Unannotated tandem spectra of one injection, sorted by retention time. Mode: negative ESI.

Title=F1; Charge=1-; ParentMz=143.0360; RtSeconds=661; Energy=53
peak_mz	Rel. Int.
50.1342	76
66.4221	80
90.4450	68
90.7610	87
94.0817	100
101.6660	86
106.2253	84
134.0658	90
//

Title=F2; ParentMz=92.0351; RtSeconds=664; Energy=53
peak_mz	Rel. Int.
72.2843	7
73.5295	6
83.5924	7
83.7023	7
92.0352	100
//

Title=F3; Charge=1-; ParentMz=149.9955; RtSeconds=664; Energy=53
peak_mz	Rel. Int.
52.2922	59
52.5917	54
54.8250	61
56.3674	64
58.4079	59
65.6152	73
69.7591	63
75.0071	63
106.0060	99
128.4881	75
131.7320	68
149.9955	100
//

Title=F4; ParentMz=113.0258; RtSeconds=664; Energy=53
peak_mz	Rel. Int.
52.5221	10
68.9956	100
69.3365	10
69.4793	9
85.0298	67
89.2496	10
90.9933	10
//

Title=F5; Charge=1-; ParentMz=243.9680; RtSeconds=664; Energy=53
peak_mz	Rel. Int.
69.4997	81
79.4655	92
102.4773	92
175.0389	100
209.6430	94
//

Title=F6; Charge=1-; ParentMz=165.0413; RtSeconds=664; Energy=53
peak_mz	Rel. Int.
67.0792	16
72.9932	19
75.0089	100
165.0411	63
//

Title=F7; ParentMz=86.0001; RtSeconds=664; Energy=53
peak_mz	Rel. Int.
50.1296	23
52.0116	26
56.7758	27
61.6707	24
69.6012	31
70.6322	25
73.1076	24
76.1198	26
76.7109	28
80.6540	23
86.0001	100
//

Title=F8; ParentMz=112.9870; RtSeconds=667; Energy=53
peak_mz	Rel. Int.
62.9363	10
68.9958	100
85.0300	47
//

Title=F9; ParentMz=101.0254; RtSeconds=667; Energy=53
peak_mz	Rel. Int.
65.0123	78
71.0135	100
88.8820	80
101.0255	96
//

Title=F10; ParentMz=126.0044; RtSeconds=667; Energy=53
peak_mz	Rel. Int.
81.9536	100
81.9612	13
126.0047	46
//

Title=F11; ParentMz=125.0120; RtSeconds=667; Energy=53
peak_mz	Rel. Int.
79.9577	100
80.9572	31
80.9619	4
125.0131	39
//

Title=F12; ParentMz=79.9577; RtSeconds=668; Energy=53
peak_mz	Rel. Int.
74.0805	1
79.9578	100
//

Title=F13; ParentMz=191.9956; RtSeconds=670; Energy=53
peak_mz	Rel. Int.
59.0479	4
79.9577	100
91.9754	10
97.0227	4
124.0088	79
//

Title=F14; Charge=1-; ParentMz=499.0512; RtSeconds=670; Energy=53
peak_mz	Rel. Int.
79.9576	100
124.0086	91
154.8286	6
225.0028	6
249.0230	15
//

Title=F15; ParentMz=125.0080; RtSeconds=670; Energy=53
peak_mz	Rel. Int.
79.9578	100
80.9573	29
80.9620	4
//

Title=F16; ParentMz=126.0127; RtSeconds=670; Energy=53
peak_mz	Rel. Int.
81.9536	100
81.9611	13
126.0132	7
//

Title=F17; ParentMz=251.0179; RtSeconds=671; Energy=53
peak_mz	Rel. Int.
71.8913	14
79.9578	100
81.9536	72
91.9725	16
114.0354	16
124.0085	91
126.0043	81
169.8716	16
179.9480	16
181.1233	17
//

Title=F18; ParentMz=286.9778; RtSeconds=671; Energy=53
peak_mz	Rel. Int.
79.9577	100
124.0087	64
//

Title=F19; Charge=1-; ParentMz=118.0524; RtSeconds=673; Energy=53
peak_mz	Rel. Int.
72.0092	55
74.0249	100
118.0525	32
//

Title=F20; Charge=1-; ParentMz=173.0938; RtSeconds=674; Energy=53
peak_mz	Rel. Int.
91.9732	11
129.1047	7
154.9484	13
173.0941	100
//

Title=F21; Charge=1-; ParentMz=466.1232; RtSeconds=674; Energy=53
peak_mz	Rel. Int.
79.9578	100
124.0087	54
432.9919	5
466.1194	6
//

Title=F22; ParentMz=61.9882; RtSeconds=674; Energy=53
peak_mz	Rel. Int.
61.9883	100
//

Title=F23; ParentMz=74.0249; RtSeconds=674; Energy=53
peak_mz	Rel. Int.
60.9576	3
74.0249	100
//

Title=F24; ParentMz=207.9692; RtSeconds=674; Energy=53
peak_mz	Rel. Int.
69.0889	21
70.0809	21
79.9577	100
124.0086	76
//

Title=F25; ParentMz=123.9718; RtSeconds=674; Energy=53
peak_mz	Rel. Int.
79.9577	100
//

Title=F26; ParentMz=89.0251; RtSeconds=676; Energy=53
peak_mz	Rel. Int.
71.0139	3
87.0091	2
89.0250	100
//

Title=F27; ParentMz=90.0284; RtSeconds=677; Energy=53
peak_mz	Rel. Int.
60.0691	3
80.2286	4
90.0284	100
//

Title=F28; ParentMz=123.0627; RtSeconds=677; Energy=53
peak_mz	Rel. Int.
75.0131	57
77.0288	100
79.9577	9
123.0629	34
//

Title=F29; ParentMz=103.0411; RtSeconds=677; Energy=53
peak_mz	Rel. Int.
57.0343	52
59.0137	96
73.0299	46
84.1076	21
103.0411	100
//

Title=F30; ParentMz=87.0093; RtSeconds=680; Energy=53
peak_mz	Rel. Int.
71.0360	13
72.9931	13
74.9663	13
87.0092	100
//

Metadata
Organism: Rattus norvegicus
Mass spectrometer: Thermo Q Exactive Orbitrap
This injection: treatment: fluoxetine; time: 3 weeks treatment; material: serum; dose: 15 mg/kg/day; health: chronic social isolation (depression model); chromatography: HILIC; SeQuant ZIC-HILIC (150 x 2.1mm,5um)
Dataset: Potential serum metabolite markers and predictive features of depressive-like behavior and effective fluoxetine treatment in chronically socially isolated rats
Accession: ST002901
